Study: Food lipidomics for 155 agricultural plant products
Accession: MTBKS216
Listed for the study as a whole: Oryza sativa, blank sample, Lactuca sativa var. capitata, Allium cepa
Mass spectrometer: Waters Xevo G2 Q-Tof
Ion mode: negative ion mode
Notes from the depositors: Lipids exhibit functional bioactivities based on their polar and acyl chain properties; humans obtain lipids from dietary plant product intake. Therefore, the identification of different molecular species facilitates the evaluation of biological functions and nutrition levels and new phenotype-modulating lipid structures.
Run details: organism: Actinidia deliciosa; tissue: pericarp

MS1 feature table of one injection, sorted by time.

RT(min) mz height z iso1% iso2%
11.53 286.752 1.8e2 - - -
11.53 123.056 1.6e2 - - -
11.53 137.040 2.0e2 - - -
11.53 263.894 1.0e2 - - -
11.54 697.477 2.0e2 - - -
11.54 101.934 1.3e2 - - -
11.55 146.961 3.6e2 - - -
11.55 139.011 2.0e2 - - -
11.55 134.038 1.9e2 - - -
11.56 324.714 1.8e2 - - -
11.56 693.450 1.6e2 - - -
11.56 695.462 1.6e2 - - -
11.56 320.718 4.4e2 - - -
11.56 159.972 1.0e2 - - -
11.57 144.883 2.5e2 - - -
11.57 113.000 1.0e2 - - -
11.57 142.884 2.8e2 - - -
11.57 195.812 2.3e2 - - -
11.58 191.019 4.7e2 - - -
11.58 1203.020 1.9e2 - - -
11.58 130.041 1.5e2 - - -
11.58 146.970 4.4e2 - - -
11.58 695.475 2.7e2 - - -
11.58 123.056 2.0e2 - - -
11.59 134.036 1.5e2 - - -
11.59 432.631 1.0e2 - - -
11.60 121.041 3.1e2 - - -
11.60 115.006 1.2e2 - - -
11.60 671.470 4.6e2 - - -
11.61 197.807 2.5e2 - - -
11.61 148.051 1.7e2 - - -
11.61 257.822 1.3e2 - - -
11.61 146.879 1.7e2 - - -
11.61 115.922 1.1e2 - - -
11.61 255.820 2.0e2 - - -
11.62 221.843 2.1e2 - - -
11.62 293.174 1.2e2 - - -
11.62 428.632 1.1e2 - - -
11.62 106.040 3.2e2 - - -
11.62 219.847 3.2e2 - - -
11.62 123.059 1.9e2 - - -
11.63 243.900 2.0e2 - - -
11.64 109.042 4.4e2 - - -
11.64 101.932 1.5e2 - - -
11.64 191.019 3.3e2 - - -
11.64 133.042 2.1e2 - - -
11.64 319.225 1.5e2 - - -
11.65 127.050 1.7e2 - - -
11.65 138.018 1.4e2 - - -
11.65 124.049 1.3e2 - - -
11.66 109.039 5.3e2 - - -
11.66 671.465 2.7e2 - - -
11.66 669.456 2.7e2 - - -
11.66 300.203 1.3e2 - - -
11.66 935.909 2.6e2 - - -
11.66 137.036 1.7e2 - - -
11.66 134.893 1.1e2 - - -
11.67 231.934 2.2e2 - - -
11.68 197.805 4.2e2 - - -
11.68 670.446 2.1e2 - - -
11.68 122.035 1.2e2 - - -
11.68 109.043 4.9e2 - - -
11.68 144.879 2.4e2 - - -
11.69 159.975 2.6e2 - - -
11.70 320.717 3.8e2 - - -
11.70 187.939 2.5e2 - - -
11.70 101.934 1.6e2 - - -
11.71 144.883 3.8e2 - - -
11.71 148.053 2.6e2 - - -
11.71 300.205 2.0e2 - - -
11.71 257.819 2.0e2 - - -
11.71 106.044 1.6e2 - - -
11.71 286.755 1.5e2 - - -
11.72 261.897 2.7e2 - - -
11.73 315.193 1.5e2 - - -
11.73 137.007 2.5e2 - - -
11.74 146.967 4.2e2 - - -
11.74 1175.065 3.7e2 - - -
11.74 671.459 2.7e2 - - -
11.74 299.208 5.6e2 - - -
11.75 320.711 2.7e2 - - -
11.75 136.054 2.0e2 - - -
11.75 124.052 1.7e2 - - -
11.75 300.200 1.7e2 - - -
11.75 182.837 1.6e2 - - -
11.75 142.880 1.5e2 - - -
11.76 669.454 1.8e2 - - -
11.76 130.043 1.7e2 - - -
11.76 195.811 3.7e2 - - -
11.76 158.890 1.1e2 - - -
11.76 138.024 1.1e2 - - -
11.76 1175.084 4.0e2 - - -
11.76 935.927 1.4e2 - - -
11.77 221.846 1.7e2 - - -
11.78 1203.000 4.4e2 - - -
11.78 324.719 2.7e2 - - -
11.78 219.845 2.6e2 - - -
11.78 293.177 1.4e2 - - -
11.78 255.823 1.2e2 - - -
11.78 159.977 3.5e2 - - -
11.78 697.479 2.9e2 - - -
11.78 263.893 1.7e2 - - -
11.78 1204.033 1.3e2 - - -
11.78 119.948 1.3e2 - - -
11.79 115.921 1.1e2 - - -
11.79 133.014 1.5e2 - - -
11.80 1203.021 3.4e2 - - -
11.80 696.465 1.6e2 - - -
11.80 231.936 1.6e2 - - -
11.80 106.042 1.5e2 - - -
11.80 160.894 1.4e2 - - -
11.80 146.960 1.3e2 - - -
11.81 162.842 1.5e2 - - -
11.81 695.464 3.8e2 - - -
11.81 142.884 3.2e2 - - -
11.82 299.201 4.3e2 - - -
11.82 243.955 3.6e2 - - -
11.82 136.895 1.3e2 - - -
11.83 127.051 2.2e2 - - -
11.83 139.010 1.1e2 - - -
11.83 142.887 2.5e2 - - -
11.83 492.111 2.0e2 - - -
11.85 320.721 3.1e2 - - -
11.85 324.718 2.8e2 - - -
11.85 138.022 1.8e2 - - -
11.85 106.041 1.3e2 - - -
11.85 1176.082 1.2e2 - - -
11.86 100.929 3.2e2 - - -
11.86 669.448 2.4e2 - - -
11.86 134.034 1.6e2 - - -
11.86 150.072 1.1e2 - - -
11.86 322.712 3.4e2 - - -
11.87 695.470 2.2e2 - - -
11.87 136.893 1.1e2 - - -
11.87 111.010 1.7e2 - - -
11.87 122.038 1.3e2 - - -
11.88 136.052 4.2e2 - - -
11.88 127.050 2.7e2 - - -
11.88 124.052 1.4e2 - - -
11.88 101.936 1.6e2 - - -
11.89 157.934 1.4e2 - - -
11.89 159.971 1.2e2 - - -
11.90 691.429 1.1e2 - - -
11.91 199.809 1.5e2 - - -
11.92 191.019 3.2e2 - - -
11.92 123.054 3.6e2 - - -
11.92 324.714 1.5e2 - - -
11.92 127.052 1.3e2 - - -
11.93 134.034 1.7e2 - - -
11.93 221.841 2.2e2 - - -
11.93 157.928 1.4e2 - - -
11.94 133.014 2.4e2 - - -
11.94 111.008 1.8e2 - - -
11.95 162.894 1.8e2 - - -
11.95 144.883 2.9e2 - - -
11.96 318.712 2.0e2 - - -
11.97 110.039 2.0e2 - - -
11.97 150.070 2.6e2 - - -
11.97 320.717 3.2e2 - - -
11.97 197.810 2.8e2 - - -
11.97 121.043 1.8e2 - - -
11.97 201.954 1.6e2 - - -
11.98 669.446 1.8e2 - - -
11.98 672.473 4.1e2 - - -
11.99 142.881 4.9e2 - - -
11.99 243.905 1.2e2 - - -
11.99 134.034 1.1e2 - - -
11.99 195.809 5.2e2 - - -
12.00 322.712 3.2e2 - - -
12.00 137.008 1.0e2 - - -
12.01 187.938 1.4e2 - - -
12.01 182.838 2.7e2 - - -
12.02 318.720 1.8e2 - - -
12.02 169.875 1.2e2 - - -
12.02 142.885 2.3e2 - - -
12.02 430.629 3.2e2 - - -
12.03 101.935 2.9e2 - - -
12.03 322.717 3.2e2 - - -
12.03 695.459 2.3e2 - - -
12.04 197.806 2.5e2 - - -
12.04 319.229 1.9e2 - - -
12.04 148.053 1.5e2 - - -
12.05 219.846 3.0e2 - - -
12.05 669.450 1.9e2 - - -
12.05 150.067 1.6e2 - - -
12.05 221.841 1.6e2 - - -
12.05 110.036 1.4e2 - - -
12.05 146.964 4.9e2 - - -
12.05 485.283 1.8e2 - - -
12.05 344.187 1.1e2 - - -
12.05 299.198 5.4e2 - - -
12.05 121.041 4.1e2 - - -
12.06 197.810 3.6e2 - - -
12.06 187.935 1.1e2 - - -
12.06 115.004 1.7e2 - - -
12.07 322.712 3.6e2 - - -
12.07 288.755 1.2e2 - - -
12.07 191.021 3.9e2 - - -
12.07 139.005 2.1e2 - - -
12.07 137.032 1.4e2 - - -
12.07 732.455 1.4e2 - - -
12.07 137.037 2.0e2 - - -
12.08 221.843 3.2e2 - - -
12.09 671.471 3.2e2 - - -
12.09 320.716 3.9e2 - - -
12.09 145.928 1.1e2 - - -
12.10 144.883 4.4e2 - - -
12.10 137.009 1.0e2 - - -
12.10 138.021 2.3e2 - - -
12.10 201.958 1.9e2 - - -
12.11 322.716 4.0e2 - - -
12.11 119.948 1.8e2 - - -
12.11 199.807 1.8e2 - - -
12.11 133.014 1.6e2 - - -
12.11 107.024 1.8e2 - - -
12.12 670.445 1.5e2 - - -
12.12 142.884 2.5e2 - - -
12.12 124.047 1.2e2 - - -
12.12 125.036 1.8e2 - - -
12.13 697.486 1.6e2 - - -
12.13 693.451 1.2e2 - - -
12.14 187.944 1.7e2 - - -
12.14 299.207 3.9e2 - - -
12.14 144.057 1.6e2 - - -
12.15 197.807 2.6e2 - - -
12.15 181.053 1.2e2 - - -
12.15 182.837 4.6e2 - - -
12.15 159.979 1.3e2 - - -
12.16 318.717 1.5e2 - - -
12.16 195.811 2.7e2 - - -
12.16 318.724 1.9e2 - - -
12.17 288.759 2.0e2 - - -
12.17 693.437 1.3e2 - - -
12.17 300.206 1.1e2 - - -
12.17 430.630 1.2e2 - - -
12.17 243.951 1.1e2 - - -
12.18 130.041 1.9e2 - - -
12.18 671.460 3.1e2 - - -
12.18 219.847 2.9e2 - - -
12.19 111.010 1.7e2 - - -
12.19 432.628 1.5e2 - - -
12.20 134.897 1.5e2 - - -
12.20 320.721 5.2e2 - - -
12.21 127.050 1.9e2 - - -
12.21 136.046 1.6e2 - - -
12.21 142.884 2.8e2 - - -
12.21 191.016 2.3e2 - - -
12.21 669.458 4.5e2 - - -
12.22 115.002 1.9e2 - - -
12.22 101.933 1.3e2 - - -
12.22 169.880 1.2e2 - - -
12.23 344.186 3.0e2 - - -
12.23 137.028 1.3e2 - - -
12.23 671.469 2.4e2 - - -
12.23 261.888 1.5e2 - - -
12.24 322.710 3.0e2 - - -
12.25 695.469 5.0e2 1 22 -
12.25 159.977 2.0e2 - - -
12.26 224.899 2.4e2 - - -
12.26 195.811 1.6e2 - - -
12.26 204.938 1.1e2 - - -
12.26 197.807 3.4e2 - - -
12.26 157.932 1.3e2 - - -
12.27 146.968 4.8e2 - - -
12.27 318.720 3.1e2 - - -
12.27 160.056 1.1e2 - - -
12.28 320.716 3.0e2 - - -
12.28 255.819 1.2e2 - - -
12.29 671.458 3.2e2 - - -
12.29 191.023 3.6e2 - - -
12.29 221.841 1.9e2 - - -
12.29 670.452 1.3e2 - - -
12.30 138.020 1.5e2 - - -
12.30 134.036 1.8e2 - - -
12.31 197.802 2.1e2 - - -
12.31 324.708 1.6e2 - - -
12.31 195.810 2.9e2 - - -
12.31 243.954 1.9e2 - - -
12.31 669.429 1.2e2 - - -
12.31 139.005 1.3e2 - - -
12.32 106.042 2.3e2 - - -
12.32 134.898 1.9e2 - - -
12.33 322.710 3.9e2 - - -
12.34 142.883 2.8e2 - - -
12.34 162.891 1.6e2 - - -
12.34 112.997 1.5e2 - - -
12.34 127.046 1.4e2 - - -
12.34 146.879 1.1e2 - - -
12.34 695.470 2.4e2 - - -
12.34 257.822 2.1e2 - - -
12.34 150.066 1.4e2 - - -
12.35 137.026 2.0e2 - - -
12.35 142.885 4.0e2 - - -
12.36 146.966 4.3e2 - - -
12.36 221.844 2.0e2 - - -
12.36 136.049 1.6e2 - - -
12.36 322.714 3.7e2 - - -
12.36 101.933 2.0e2 - - -
12.36 324.720 1.7e2 - - -
12.37 318.719 1.1e2 - - -
12.37 693.443 2.1e2 - - -
12.38 344.187 1.5e2 - - -
12.38 123.058 2.1e2 - - -
12.38 133.010 1.4e2 - - -
12.39 107.022 2.4e2 - - -
12.39 286.754 2.1e2 - - -
12.39 485.289 1.3e2 - - -
12.39 669.456 3.0e2 - - -
12.39 115.004 1.8e2 - - -
12.40 134.037 3.4e2 - - -
12.40 122.035 2.4e2 - - -
12.41 197.813 2.8e2 - - -
12.41 133.015 1.3e2 - - -
12.41 1204.118 4.5e2 - - -
12.41 187.945 1.7e2 - - -
12.41 231.937 1.5e2 - - -
12.41 221.838 1.5e2 - - -
12.41 195.812 1.3e2 - - -
12.41 127.049 1.3e2 - - -
12.43 146.967 4.2e2 - - -
12.43 142.882 2.5e2 - - -
12.43 106.041 1.8e2 - - -
12.44 243.951 2.0e2 - - -
12.44 173.053 1.2e2 - - -
12.44 219.842 3.2e2 - - -
12.45 226.898 1.4e2 - - -
12.45 221.841 1.4e2 - - -
12.46 142.880 2.0e2 - - -
12.46 123.052 3.8e2 - - -
12.46 146.967 3.6e2 - - -
12.46 697.480 1.3e2 - - -
12.47 299.203 5.2e2 - - -
12.48 191.021 2.3e2 - - -
12.48 243.899 1.3e2 - - -
12.48 146.876 2.4e2 - - -
12.49 197.807 2.9e2 - - -
12.49 195.814 2.3e2 - - -
12.49 320.718 3.3e2 - - -
12.49 672.465 1.7e2 - - -
12.49 671.458 1.7e2 - - -
12.49 485.281 1.6e2 - - -
12.49 137.011 1.9e2 - - -
12.50 115.003 1.5e2 - - -
12.51 188.938 1.5e2 - - -
12.51 144.881 3.6e2 - - -
12.51 187.941 2.8e2 - - -
12.52 106.038 2.0e2 - - -
12.52 320.713 3.7e2 - - -
12.52 142.882 3.2e2 - - -
12.52 299.192 2.8e2 - - -
12.52 231.931 2.4e2 - - -
12.53 318.726 1.8e2 - - -
12.53 133.013 1.3e2 - - -
12.53 138.017 1.1e2 - - -
12.54 691.435 2.6e2 - - -
12.54 219.846 3.2e2 - - -
12.54 671.464 2.0e2 - - -
12.55 322.713 4.4e2 - - -
12.55 288.756 1.3e2 - - -
12.55 124.054 1.2e2 - - -
12.56 693.447 3.0e2 - - -
12.57 299.204 3.8e2 - - -
12.58 695.470 2.4e2 - - -
12.58 142.884 3.0e2 - - -
12.58 698.478 1.4e2 - - -
12.58 669.443 2.2e2 - - -
12.58 137.036 2.1e2 - - -
12.60 123.053 2.1e2 - - -
12.60 197.804 1.3e2 - - -
12.60 318.720 1.2e2 - - -
12.60 159.975 2.1e2 - - -
12.61 320.720 5.1e2 - - -
12.61 231.932 1.4e2 - - -
12.61 146.963 4.7e2 - - -
12.61 187.943 3.0e2 - - -
12.61 119.946 2.0e2 - - -
12.61 134.896 1.1e2 - - -
12.62 162.896 3.3e2 - - -
12.62 221.844 1.5e2 - - -
12.63 299.198 2.9e2 - - -
12.63 144.883 2.9e2 - - -
12.63 698.480 2.0e2 - - -
12.63 122.036 1.1e2 - - -
12.63 695.467 3.6e2 - - -
12.64 123.057 2.6e2 - - -
12.64 121.037 2.4e2 - - -
12.65 182.836 1.3e2 - - -
12.66 320.714 4.8e2 - - -
12.66 671.457 3.0e2 - - -
12.66 121.041 1.2e2 - - -
12.67 133.014 2.5e2 - - -
12.67 148.052 2.3e2 - - -
12.68 124.052 1.9e2 - - -
12.68 219.846 4.2e2 - - -
12.69 107.022 3.4e2 - - -
12.69 101.934 1.9e2 - - -
12.69 182.858 1.4e2 - - -
12.70 320.717 5.2e2 - - -
12.70 671.481 2.6e2 - - -
12.71 737.434 1.4e2 - - -
